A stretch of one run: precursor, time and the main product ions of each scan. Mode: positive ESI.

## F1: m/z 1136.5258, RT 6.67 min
284.1207  29
397.2044  49
496.2791  29
610.3234  21
709.3909  30
710.3878  20
825.4373  53
826.4429  31
838.4330  15
923.4118  64
924.4135  41
925.4304  17
1038.5486  18
1136.5302  100

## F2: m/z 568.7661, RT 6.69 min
141.1017  11
155.0823  10
169.0984  15
186.1228  100
201.1234  35
214.1180  20
266.1507  9
284.1234  59
285.1262  8
312.1542  26
330.1678  9
369.2132  14
397.2072  35
496.2760  16

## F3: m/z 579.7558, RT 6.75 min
120.0793  7
127.0873  7
147.0738  6
155.0787  7
169.0995  12
186.1220  100
187.1286  17
214.1177  16
233.1257  9
256.1303  7
284.1268  23
298.1344  7
397.2076  8
473.1962  14

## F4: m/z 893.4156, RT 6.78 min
167.0332  15
186.0765  12
204.0812  18
230.1127  88
244.1305  14
245.1100  12
274.0905  100
275.0956  19
292.1010  49
383.2344  15
594.3122  14
609.3400  11
728.4008  12
891.4459  12

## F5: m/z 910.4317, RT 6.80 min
205.0954  5
215.1348  8
223.1152  4
229.1259  4
230.1129  5
244.1233  5
245.1134  4
272.1581  4
326.2053  6
383.2296  3
649.3301  5
797.3450  15
798.3436  3
910.4304  100

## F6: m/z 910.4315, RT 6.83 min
213.1214  4
215.1426  3
226.1193  5
229.1551  10
230.1093  3
244.1267  4
245.1141  3
340.1606  4
405.2150  4
428.2151  3
649.3212  5
797.3398  9
798.3693  3
910.4394  100

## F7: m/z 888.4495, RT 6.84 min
155.0801  12
229.1546  50
230.1099  9
230.1561  9
252.1332  7
274.0909  19
286.1733  17
337.2214  9
344.1766  12
359.1595  30
365.2159  10
383.2279  100
384.2318  19
506.2305  10

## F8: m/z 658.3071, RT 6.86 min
136.0779  5
159.0762  4
197.1297  3
215.1427  3
217.1253  5
229.1499  3
244.1281  5
245.1127  100
246.1166  11
247.1174  4
267.1317  33
268.1350  8
303.1794  5
392.1775  4

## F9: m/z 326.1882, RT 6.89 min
116.0689  7
130.0471  8
151.1214  15
169.1358  7
178.0709  8
179.1175  100
180.1189  17
184.1346  11
207.1118  54
208.1128  9
227.1037  7
244.1280  31
278.1849  8
324.1906  72

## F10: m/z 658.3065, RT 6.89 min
148.0594  7
171.0782  8
199.1068  7
217.1141  10
229.1608  7
230.1139  12
236.1008  7
244.1338  8
245.1134  100
246.1163  10
253.1446  7
267.1426  12
303.1777  13
331.1739  7

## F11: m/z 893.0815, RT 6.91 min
186.0727  18
204.0854  54
205.0988  11
229.1549  11
230.1110  70
244.1297  14
245.1178  12
256.0782  12
274.0909  100
275.0972  11
292.0997  55
293.1059  12
344.1789  14
728.3903  11

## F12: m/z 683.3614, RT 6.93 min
213.0885  12
214.1017  3
229.1507  2
230.1126  100
231.1136  17
232.1181  3
242.1029  4
244.1299  6
327.1910  5
329.1833  4
355.1849  12
356.1830  3
540.0137  3
622.0244  9

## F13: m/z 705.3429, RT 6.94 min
183.1494  12
229.1492  14
230.1139  8
244.1317  7
350.1991  8
351.1434  12
375.2340  22
447.2174  9
464.2424  24
591.2944  10
616.3253  30
617.3378  10
688.3153  26
705.3400  100

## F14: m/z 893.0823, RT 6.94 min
186.0793  16
197.0415  11
204.0858  46
213.0868  10
215.0517  10
229.1565  14
230.1131  100
245.1107  16
274.0894  96
275.0929  16
292.1009  43
344.1793  17
495.1828  12
583.3212  9

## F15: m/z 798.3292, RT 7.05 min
215.1405  4
229.1514  4
230.1150  4
372.1518  4
397.1872  4
441.1678  4
459.1841  65
460.1854  17
528.2055  6
574.2095  13
575.2379  5
711.3064  7
712.3073  4
798.3325  100

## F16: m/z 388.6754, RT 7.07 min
136.0748  48
159.0755  18
185.0918  9
197.1296  50
198.1313  6
203.1022  100
204.1069  9
225.1256  14
229.1260  8
261.1266  6
294.1415  8
340.1561  15
366.1667  8
383.1933  8

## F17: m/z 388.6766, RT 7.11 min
136.0737  49
141.0624  6
159.0761  25
185.0926  13
187.0721  8
197.1295  46
198.1299  13
203.1016  100
204.1030  15
225.1217  18
229.1194  5
312.1534  5
340.1477  17
366.1591  7

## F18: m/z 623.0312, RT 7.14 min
287.9486  6
289.9408  9
351.9583  11
393.9713  19
413.9758  17
415.9756  14
455.9867  21
457.9852  8
475.9954  21
477.9886  37
540.0056  100
541.0069  13
558.0156  32
623.0328  100

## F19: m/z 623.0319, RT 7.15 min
289.9407  6
331.9511  11
351.9586  6
393.9708  20
413.9746  11
415.9698  11
455.9851  21
457.9788  8
475.9934  18
477.9895  34
540.0057  100
541.0101  11
558.0145  29
623.0337  93

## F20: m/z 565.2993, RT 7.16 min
193.0953  100
213.0854  16
221.0917  41
222.0932  13
226.1174  46
227.1187  12
229.1538  10
230.1124  95
318.1348  8
339.2018  11
446.2050  12
447.2036  9
468.2427  46
469.2498  15

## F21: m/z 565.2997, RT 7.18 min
115.0871  6
193.0969  73
194.0988  9
221.0918  28
226.1190  42
230.1137  100
231.1132  15
339.1975  17
418.2127  6
446.2021  17
447.2070  9
468.2441  23
469.2466  10
559.2786  14

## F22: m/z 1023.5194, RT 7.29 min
148.0612  7
215.1360  15
226.1152  9
229.1502  15
244.1346  8
245.0929  9
245.1152  15
283.1319  8
284.1215  11
325.1643  7
397.2369  8
472.2974  9
555.3331  7
1023.5201  100

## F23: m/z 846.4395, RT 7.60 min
119.0860  17
183.1389  5
211.1368  5
227.1052  7
229.1554  12
244.0922  5
251.0959  8
274.0946  5
281.1325  5
302.1739  5
387.1625  5
415.2121  15
416.2120  12
437.1921  100

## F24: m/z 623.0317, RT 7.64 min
289.9421  7
331.9545  11
351.9589  11
393.9694  21
413.9757  15
415.9722  17
455.9884  20
475.9913  25
477.9890  40
478.9957  7
540.0059  100
541.0091  11
558.0180  37
623.0324  90

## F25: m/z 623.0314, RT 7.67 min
289.9401  9
331.9525  15
351.9582  11
393.9695  22
413.9763  13
415.9700  15
455.9872  20
457.9829  8
475.9915  21
477.9871  35
540.0052  100
541.0107  11
558.0181  33
623.0334  92

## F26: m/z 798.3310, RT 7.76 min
229.1514  8
245.1246  6
388.1491  4
459.1797  24
460.1802  4
461.1920  5
528.2018  6
556.2004  7
574.2127  19
575.2061  6
711.2967  9
780.3165  5
781.3133  5
798.3310  100

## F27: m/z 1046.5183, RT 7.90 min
229.1515  7
230.1151  6
245.1118  6
275.1008  5
292.1001  4
342.1932  7
411.0257  5
412.2147  4
482.2898  4
534.2238  4
571.2521  5
583.3325  6
798.3432  4
1046.5190  100

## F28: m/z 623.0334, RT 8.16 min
289.9421  12
331.9502  12
351.9633  14
393.9710  19
413.9775  15
415.9731  17
455.9882  25
475.9916  29
477.9895  51
478.9897  7
540.0062  100
541.0057  13
558.0172  38
623.0323  97

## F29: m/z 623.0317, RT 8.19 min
289.9444  10
331.9522  16
351.9584  11
393.9697  33
413.9750  19
415.9688  13
455.9864  25
457.9846  7
475.9950  30
477.9869  46
540.0054  100
541.0099  17
558.0150  40
623.0327  97

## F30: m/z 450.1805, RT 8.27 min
130.0637  65
131.0670  11
244.1317  3
245.1071  48
246.1105  11
257.1076  27
258.1188  8
259.1226  8
270.0555  4
275.1152  27
285.1030  4
303.1047  6
321.1223  100
322.1230  16

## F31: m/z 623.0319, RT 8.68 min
309.9483  6
331.9508  14
351.9600  7
393.9688  23
413.9749  13
415.9698  14
455.9877  17
457.9801  6
475.9931  18
477.9879  38
540.0060  100
541.0091  12
558.0129  39
623.0311  97

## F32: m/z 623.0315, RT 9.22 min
289.9450  8
331.9511  14
351.9597  13
393.9711  24
395.9680  9
413.9738  12
415.9753  16
455.9821  23
475.9917  23
477.9910  38
540.0059  100
541.0066  10
558.0169  32
623.0320  96

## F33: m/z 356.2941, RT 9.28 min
101.0435  29
103.0271  33
115.0560  46
117.0608  34
119.0520  100
131.0872  29
133.0672  97
149.0654  48
151.0728  39
161.1017  32
185.1615  29
260.1029  34
335.1340  30
338.2101  48

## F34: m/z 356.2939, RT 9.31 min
97.0471  45
98.0995  27
111.1177  27
119.0528  100
130.0495  43
133.0686  49
137.0593  32
147.0847  35
149.0623  35
151.0810  73
175.0838  27
234.1936  27
294.1639  37
296.9690  31

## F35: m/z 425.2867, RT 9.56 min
112.1226  3
123.1202  4
167.9766  4
192.0405  4
206.0814  3
250.0499  5
261.1046  4
301.1414  8
311.1207  3
324.3321  7
423.1978  3
423.2346  6
423.2617  4
425.2877  100

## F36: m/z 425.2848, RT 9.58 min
134.9131  5
167.1007  5
178.1232  6
183.0458  6
224.1256  6
229.0457  5
231.0761  6
241.1093  5
324.3219  12
423.2140  6
425.2870  100

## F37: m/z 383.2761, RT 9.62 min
126.0916  15
180.1005  10
206.1193  16
208.0949  10
234.1127  24
263.1025  14
263.1374  11
279.1707  10
291.1668  42
292.1732  9
336.2260  46
337.2257  15
381.2841  34
383.2757  100

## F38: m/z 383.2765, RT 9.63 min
112.0797  8
178.0818  8
180.1015  9
206.0788  9
225.1618  13
234.1093  19
236.1259  13
263.0981  15
279.1644  15
291.1710  22
336.2257  29
337.2331  9
381.2863  44
383.2761  100

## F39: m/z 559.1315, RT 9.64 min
130.0874  6
176.0659  6
209.0553  6
223.0594  8
225.0636  7
226.0448  6
228.0425  6
285.0177  10
299.0526  8
301.0662  8
302.0709  7
357.0690  9
360.1981  7
559.1308  100

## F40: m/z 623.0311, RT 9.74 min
289.9429  7
331.9510  9
351.9602  10
393.9720  24
413.9785  19
415.9721  16
455.9876  23
457.9860  12
475.9948  19
477.9900  41
540.0059  100
541.0073  14
558.0184  33
623.0337  93

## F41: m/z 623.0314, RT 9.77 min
289.9486  7
331.9531  13
351.9578  7
393.9709  31
413.9744  12
415.9749  15
455.9874  27
457.9813  7
475.9930  23
477.9901  41
540.0058  100
541.0110  16
558.0155  34
623.0319  84

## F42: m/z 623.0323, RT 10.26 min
331.9524  13
351.9583  17
393.9707  27
395.9629  7
413.9766  18
415.9706  13
455.9880  17
457.9810  8
475.9948  22
477.9891  49
540.0070  100
541.0078  13
558.0167  36
623.0325  94

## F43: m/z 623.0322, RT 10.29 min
290.9286  6
331.9521  17
333.9489  8
351.9588  7
393.9690  26
413.9757  13
415.9741  12
455.9860  16
475.9930  31
477.9894  42
540.0062  100
541.0126  15
558.0152  32
623.0326  99

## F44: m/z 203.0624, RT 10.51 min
132.0672  6
138.0558  7
143.0709  6
145.0943  6
148.0671  6
156.1785  12
159.0902  16
162.0920  6
164.0405  7
170.0892  10
174.1052  5
188.0374  29
188.0784  6
203.0652  100

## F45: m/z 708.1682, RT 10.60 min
132.9804  11
202.0648  12
221.1890  13
222.0968  14
228.0520  12
299.0641  21
303.0162  16
357.0664  19
361.0290  11
429.0945  11
469.2608  11
551.3323  16
706.3405  13
708.1743  100

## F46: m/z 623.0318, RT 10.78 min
290.9290  8
352.9398  7
353.9526  8
393.9713  35
413.9740  21
415.9736  17
455.9840  18
475.9907  22
477.9883  46
478.9799  8
540.0042  95
541.0076  9
558.0175  35
623.0329  100

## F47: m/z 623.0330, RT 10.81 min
269.9336  8
291.9392  10
331.9518  14
353.9607  8
393.9716  24
413.9798  13
415.9701  10
455.9857  24
475.9929  18
477.9891  37
478.9876  8
540.0042  100
558.0204  26
623.0287  92

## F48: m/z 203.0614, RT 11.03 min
114.0540  5
115.0516  7
133.9744  6
138.0513  11
148.0194  5
164.0323  12
169.0789  9
188.0392  9
203.0617  100

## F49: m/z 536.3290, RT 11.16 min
253.0415  30
254.0453  3
271.0525  5
281.2919  13
282.2784  100
283.2850  18
299.3050  20
300.3163  3
309.1049  31
310.1148  5
365.1639  22
469.2344  4
489.2847  7
499.2759  17

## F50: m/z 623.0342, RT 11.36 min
270.0767  7
287.9488  8
331.9500  11
351.9604  16
393.9676  21
413.9816  16
415.9699  17
455.9907  14
475.9922  28
476.9915  7
477.9909  44
540.0064  100
558.0159  35
623.0335  69

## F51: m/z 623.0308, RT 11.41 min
176.0688  17
331.9463  14
373.9634  14
393.9702  34
413.9818  20
414.9591  17
415.9797  21
455.9832  20
475.9928  20
477.9914  38
540.0044  100
541.0130  43
558.0165  36
623.0364  92

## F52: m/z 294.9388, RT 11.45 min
102.0942  7
125.0695  18
137.0688  7
164.9960  10
193.1317  8
216.0079  7
221.1630  21
235.1311  8
248.1499  13
249.1567  100
250.1632  25
251.1431  10
252.1242  7
254.2946  10

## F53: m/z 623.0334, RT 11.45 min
167.9988  9
290.9276  11
311.9445  11
331.9496  17
349.9607  10
393.9703  15
414.9720  11
415.9683  18
455.9854  24
475.9904  13
477.9895  68
539.9998  100
558.0173  47
623.0391  79

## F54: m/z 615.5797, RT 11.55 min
122.0681  4
182.0234  4
190.0497  5
237.0334  4
271.1035  4
387.1126  4
408.1223  5
413.1613  6
559.5157  7
615.5789  100

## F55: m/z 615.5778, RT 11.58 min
112.0356  6
140.0657  8
176.0648  5
296.0560  4
332.0921  5
416.3030  5
559.5129  7
615.5802  100

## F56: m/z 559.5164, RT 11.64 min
161.0159  4
164.9922  3
176.0631  4
225.1145  3
226.9496  4
357.2026  4
399.1189  4
411.2004  3
412.1606  4
513.2267  3
559.5200  100

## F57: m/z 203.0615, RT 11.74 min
115.9781  7
142.0625  6
150.0504  6
158.1180  6
164.0392  11
184.0800  7
188.0388  13
203.0641  100

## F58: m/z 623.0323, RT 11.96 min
189.0512  22
204.9731  15
291.9376  14
329.9613  15
331.9474  23
393.9728  35
415.9804  19
457.9844  18
477.9914  62
485.2397  18
540.0004  63
541.0095  17
558.0162  41
623.0347  100

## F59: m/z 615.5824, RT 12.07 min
131.0063  8
176.0366  5
176.0632  12
260.0295  7
343.0092  6
345.1046  8
412.0930  7
413.0148  6
615.5809  100

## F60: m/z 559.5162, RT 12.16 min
136.0380  5
157.1020  6
175.0139  4
176.0678  5
188.0680  5
191.0292  9
206.0493  6
252.0257  5
263.1416  4
335.1120  5
557.4213  4
559.5153  100

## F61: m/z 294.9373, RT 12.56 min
125.0675  6
155.0991  8
158.9583  10
164.9980  10
165.0646  7
221.1609  24
248.1437  6
249.1608  100
250.1563  10
251.0316  6
252.1459  6
292.1974  8
293.0953  7
293.1765  14

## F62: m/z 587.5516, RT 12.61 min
176.0633  16
226.0514  5
585.2410  5
587.5496  100

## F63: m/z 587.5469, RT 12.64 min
131.0062  5
162.0482  4
175.0313  15
244.0652  5
387.1775  4
407.2210  5
437.1989  6
451.2111  5
539.1751  4
587.5460  100

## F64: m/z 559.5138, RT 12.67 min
160.0344  9
175.0323  19
228.0350  7
245.1805  6
255.1204  6
286.0421  6
295.1636  6
404.2721  6
557.2688  6
557.5193  7
559.5130  100

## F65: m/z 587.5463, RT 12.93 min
167.1122  3
175.0298  7
176.0617  3
214.9914  3
216.1004  3
251.0347  3
255.0584  3
315.1894  5
325.1238  3
358.1409  3
368.8091  4
437.1652  3
472.0811  3
587.5441  100

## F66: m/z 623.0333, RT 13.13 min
289.9393  6
331.9521  12
351.9612  7
352.9460  6
393.9704  24
413.9789  17
415.9711  13
455.9910  19
475.9932  21
477.9879  35
540.0050  99
541.0093  12
558.0187  31
623.0333  100

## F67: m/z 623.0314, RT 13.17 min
289.9389  6
331.9540  11
351.9575  6
393.9697  18
413.9772  14
415.9728  13
455.9910  16
457.9904  6
475.9956  17
477.9889  39
540.0060  100
541.0101  12
558.0177  34
623.0337  99

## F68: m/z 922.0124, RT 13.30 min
126.0546  15
138.0524  7
155.0980  7
197.0381  11
204.0874  13
214.0683  9
229.1524  12
274.0920  24
292.0983  7
359.6720  7
504.6835  8
620.6864  7
622.0341  17
922.0153  100

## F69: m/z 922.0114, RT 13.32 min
126.0533  7
182.0490  9
204.0794  6
214.1183  7
229.1519  12
262.1046  7
274.0854  9
275.0917  6
293.1183  7
366.1400  8
622.0342  9
678.9846  6
790.6794  7
922.0129  100

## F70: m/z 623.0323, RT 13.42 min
289.9413  7
331.9531  12
351.9596  12
393.9681  25
413.9782  13
415.9711  14
455.9860  22
457.9845  7
475.9931  23
477.9885  44
540.0060  100
541.0094  11
558.0158  34
623.0319  89

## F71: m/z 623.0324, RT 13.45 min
331.9522  12
351.9574  12
353.9551  6
393.9696  24
413.9759  19
415.9708  17
455.9877  21
475.9936  25
477.9886  36
478.9912  6
540.0067  100
541.0067  11
558.0168  31
623.0316  89

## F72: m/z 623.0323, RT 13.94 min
287.9457  7
331.9525  13
351.9612  7
393.9701  27
413.9770  18
415.9734  15
455.9868  21
457.9836  7
475.9923  23
477.9894  40
540.0062  100
541.0088  12
558.0161  36
623.0323  91

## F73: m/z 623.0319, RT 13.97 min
289.9416  10
331.9531  14
351.9595  9
393.9692  26
413.9761  14
415.9726  14
455.9863  23
457.9818  7
475.9948  27
477.9895  42
540.0056  100
541.0096  12
558.0151  38
623.0312  90

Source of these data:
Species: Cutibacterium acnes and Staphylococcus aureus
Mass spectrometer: maXis
Preparation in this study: Supernatant adsorbed on XAD16 resin (4 h shaking), eluted with methanol, freeze-dried, resuspended; UPLC C18 (Kinetex 50x2.1 mm), maXis Q-TOF, ESI positive.
Sample: strain: KPA171202 and JE2; medium: BHI liquid medium; material: culture supernatant XAD16 extract; treatment: coculture; setting: anaerobic culture; method: C18 reversed phase, ESI positive, maXis Q-TOF
Project: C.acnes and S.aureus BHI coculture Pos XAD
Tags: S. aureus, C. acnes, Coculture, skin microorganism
